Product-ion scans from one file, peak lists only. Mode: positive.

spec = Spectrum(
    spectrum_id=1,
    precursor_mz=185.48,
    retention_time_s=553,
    peakList=[
    (167.92,999),
    (166.98,902),
    (168.98,548),
    (104.93,446),
    (157.00,323),
    (140.10,195),
    (130.12,143),
    (86.00,131),
    (138.96,114),
    (158.03,92),
    (69.99,84),
    (72.05,81),
    (140.98,79),
    (128.99,77),
    (141.94,66),
    (138.02,58),
    (143.93,56),
    (155.06,56)
]
)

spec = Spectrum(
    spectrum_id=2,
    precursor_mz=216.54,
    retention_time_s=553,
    peakList=[
    (199.01,999),
    (72.00,910),
    (197.93,523),
    (115.91,466),
    (116.98,425),
    (69.97,307),
    (171.00,254),
    (117.96,220),
    (200.00,130),
    (143.97,90),
    (128.92,80),
    (170.02,74),
    (70.99,71),
    (187.99,61),
    (156.94,57),
    (188.90,56),
    (83.92,40)
]
)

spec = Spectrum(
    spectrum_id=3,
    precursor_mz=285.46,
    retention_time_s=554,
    peakList=[
    (267.00,999),
    (268.05,693),
    (256.98,353),
    (266.04,337),
    (187.97,200),
    (268.98,169),
    (165.92,124),
    (240.00,97),
    (211.99,97),
    (226.12,91),
    (238.98,82),
    (109.96,72),
    (249.03,69),
    (156.03,68),
    (225.10,66),
    (195.04,64),
    (241.00,64),
    (275.29,63)
]
)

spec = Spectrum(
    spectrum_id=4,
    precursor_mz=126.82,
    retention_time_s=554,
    peakList=[
    (107.95,999),
    (84.91,334),
    (109.01,130)
]
)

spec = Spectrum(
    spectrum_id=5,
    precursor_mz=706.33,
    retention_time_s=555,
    peakList=[
    (687.12,999),
    (688.21,879),
    (689.21,859),
    (543.04,572),
    (645.18,428),
    (362.93,306),
    (663.18,261),
    (525.10,251),
    (690.15,235),
    (559.10,222),
    (587.26,214),
    (594.19,204),
    (365.10,194),
    (662.03,177),
    (590.28,172),
    (534.18,165),
    (579.18,159),
    (558.13,152)
]
)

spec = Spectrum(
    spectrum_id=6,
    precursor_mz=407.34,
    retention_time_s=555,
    peakList=[
    (289.07,999),
    (389.04,703),
    (388.12,519),
    (288.07,411),
    (390.03,380),
    (212.97,263),
    (242.01,169),
    (371.17,168),
    (226.95,148),
    (279.07,139),
    (290.05,139),
    (397.21,126),
    (129.12,120),
    (397.74,110),
    (351.51,110),
    (294.05,109),
    (399.05,100),
    (398.28,100)
]
)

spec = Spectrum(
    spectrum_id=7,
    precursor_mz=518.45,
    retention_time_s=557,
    peakList=[
    (500.17,999),
    (501.16,516),
    (499.21,504),
    (175.96,283),
    (401.13,233),
    (386.13,169),
    (387.04,149),
    (371.14,144),
    (176.91,132),
    (243.92,130),
    (389.12,130),
    (502.16,128),
    (364.99,128),
    (459.08,121),
    (402.14,118),
    (175.07,107),
    (275.09,106),
    (338.16,106)
]
)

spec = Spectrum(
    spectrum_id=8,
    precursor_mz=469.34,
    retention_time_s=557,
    peakList=[
    (450.14,999),
    (451.08,683),
    (452.13,274),
    (459.20,242),
    (340.12,222),
    (355.12,197),
    (337.10,176),
    (369.08,174),
    (424.15,164),
    (459.95,153),
    (229.16,119),
    (339.09,114),
    (322.09,112),
    (341.19,110),
    (338.00,105),
    (425.21,95),
    (240.00,95),
    (348.14,82)
]
)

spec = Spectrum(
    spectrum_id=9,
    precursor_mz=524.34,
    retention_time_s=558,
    peakList=[
    (181.95,999),
    (506.19,591),
    (505.19,536),
    (507.17,372),
    (514.45,187),
    (165.09,144),
    (513.74,135),
    (392.11,130),
    (487.10,125),
    (395.01,110),
    (407.11,107),
    (358.06,104),
    (434.07,102),
    (488.24,100),
    (508.24,98),
    (352.94,85),
    (515.30,84),
    (392.96,84)
]
)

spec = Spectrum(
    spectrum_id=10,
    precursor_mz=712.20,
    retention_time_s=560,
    peakList=[
    (693.24,999),
    (694.18,813),
    (692.21,631),
    (695.15,590),
    (527.10,441),
    (596.21,404),
    (368.94,368),
    (543.01,280),
    (369.97,232),
    (581.14,231),
    (597.22,223),
    (595.17,204),
    (207.99,190),
    (667.18,187),
    (580.13,184),
    (579.25,173),
    (696.18,168),
    (668.20,168)
]
)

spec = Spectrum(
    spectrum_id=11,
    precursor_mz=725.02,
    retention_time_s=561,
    peakList=[
    (706.22,999),
    (707.23,599),
    (708.26,211),
    (680.38,167),
    (609.11,120),
    (595.18,116),
    (382.12,113),
    (705.30,112),
    (593.21,105),
    (681.27,98),
    (596.28,91),
    (592.17,88),
    (511.13,84),
    (610.32,80),
    (689.39,70),
    (688.21,69),
    (577.22,68),
    (714.85,65)
]
)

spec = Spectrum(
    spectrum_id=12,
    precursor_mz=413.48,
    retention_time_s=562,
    peakList=[
    (395.09,999),
    (396.12,801),
    (301.02,657),
    (229.02,469),
    (394.08,462),
    (298.96,312),
    (404.50,301),
    (244.02,241),
    (202.97,235),
    (403.71,205),
    (300.01,193),
    (397.09,178),
    (338.21,165),
    (217.12,164),
    (226.05,164),
    (283.03,163),
    (368.05,134),
    (284.09,131)
]
)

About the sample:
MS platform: LTQ FT
Preparation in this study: Direct infusion of bacterial extracts or nanoDESI-MS/MS sampling from agar cultures on LTQ FT instrument.
Medium: ISP2 agar
Method: nanoDESI-MS/MS direct sampling
Run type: medium control
Title: Molecular networking as a dereplication strategy -Figure 4
